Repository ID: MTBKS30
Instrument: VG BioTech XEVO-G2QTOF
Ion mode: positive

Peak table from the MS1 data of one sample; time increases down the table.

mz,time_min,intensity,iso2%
307.263,5.05,1.5e2,-
586.242,5.05,1.1e2,-
1169.367,5.06,4.1e2,-
763.140,5.06,2.5e2,-
763.105,5.06,2.0e2,-
449.108,5.06,1.8e2,-
251.164,5.06,1.7e2,-
235.165,5.06,1.4e2,-
133.103,5.06,1.3e2,-
467.241,5.10,3.4e2,-
648.281,5.10,2.4e2,-
309.208,5.10,1.6e2,-
631.305,5.10,1.5e2,-
197.118,5.10,1.4e2,-
211.133,5.10,1.1e2,-
595.200,5.13,1.9e2,-
497.210,5.13,1.7e2,-
147.116,5.13,1.3e2,-
155.106,5.14,1.9e2,-
372.178,5.14,1.1e2,-
763.130,5.15,2.1e2,-
225.146,5.17,1.4e2,-
195.138,5.17,1.3e2,-
538.221,5.18,2.1e2,-
463.177,5.18,1.9e2,-
177.164,5.18,1.1e2,-
439.278,5.20,3.8e2,-
110.020,5.20,2.7e2,-
128.950,5.20,1.8e2,-
449.114,5.23,1.6e2,-
139.110,5.23,1.3e2,-
158.968,5.23,1.2e2,-
611.205,5.24,1.9e2,-
547.212,5.26,1.6e2,-
201.166,5.27,2.2e2,-
171.144,5.27,1.2e2,-
573.141,5.29,3.9e2,-
632.177,5.29,2.8e2,-
530.216,5.29,2.7e2,-
579.185,5.29,1.8e2,-
612.178,5.31,3.1e2,-
467.245,5.31,2.2e2,-
574.152,5.31,1.9e2,-
190.957,5.31,1.4e2,-
171.149,5.31,1.3e2,-
211.136,5.31,1.3e2,-
820.303,5.31,1.2e2,-
747.141,5.33,3.4e2,53
209.153,5.33,2.9e2,-
449.193,5.33,2.5e2,-
583.210,5.33,1.6e2,-
125.061,5.33,1.6e2,-
219.175,5.33,1.5e2,-
225.151,5.33,1.3e2,-
209.157,5.37,1.7e2,-
725.386,5.37,1.3e2,-
609.113,5.37,1.3e2,-
725.359,5.38,3.5e2,-
554.237,5.38,2.7e2,-
453.266,5.38,2.4e2,-
303.134,5.38,1.7e2,-
515.222,5.38,1.1e2,-
167.141,5.39,3.7e2,-
613.203,5.39,3.5e2,-
185.152,5.39,3.4e2,-
130.965,5.39,1.8e2,-
650.191,5.39,1.6e2,-
355.104,5.40,1.2e2,-
128.952,5.40,1.1e2,-
761.255,5.41,3.3e2,-
579.204,5.41,3.1e2,-
497.209,5.41,2.2e2,-
597.202,5.41,1.5e2,-
621.171,5.41,1.5e2,-
211.132,5.41,1.4e2,-
169.120,5.41,1.4e2,-
169.088,5.41,1.4e2,-
185.158,5.41,1.3e2,-
182.984,5.41,1.3e2,-
595.187,5.42,1.9e2,-
110.020,5.42,1.9e2,-
149.932,5.42,1.8e2,-
619.292,5.42,1.6e2,-
549.219,5.42,1.4e2,-
441.287,5.43,1.1e2,-
513.227,5.43,4.0e2,-
513.245,5.43,2.9e2,-
499.237,5.43,2.4e2,-
293.210,5.43,1.6e2,-
481.219,5.44,1.8e2,-
121.101,5.44,1.4e2,-
503.200,5.44,1.1e2,-
503.217,5.46,3.1e2,-
500.200,5.46,1.8e2,-
567.189,5.46,1.7e2,-
586.231,5.50,3.5e2,-
667.207,5.50,2.8e2,-
1290.343,5.50,2.7e2,-
133.100,5.50,2.0e2,-
155.106,5.50,2.0e2,-
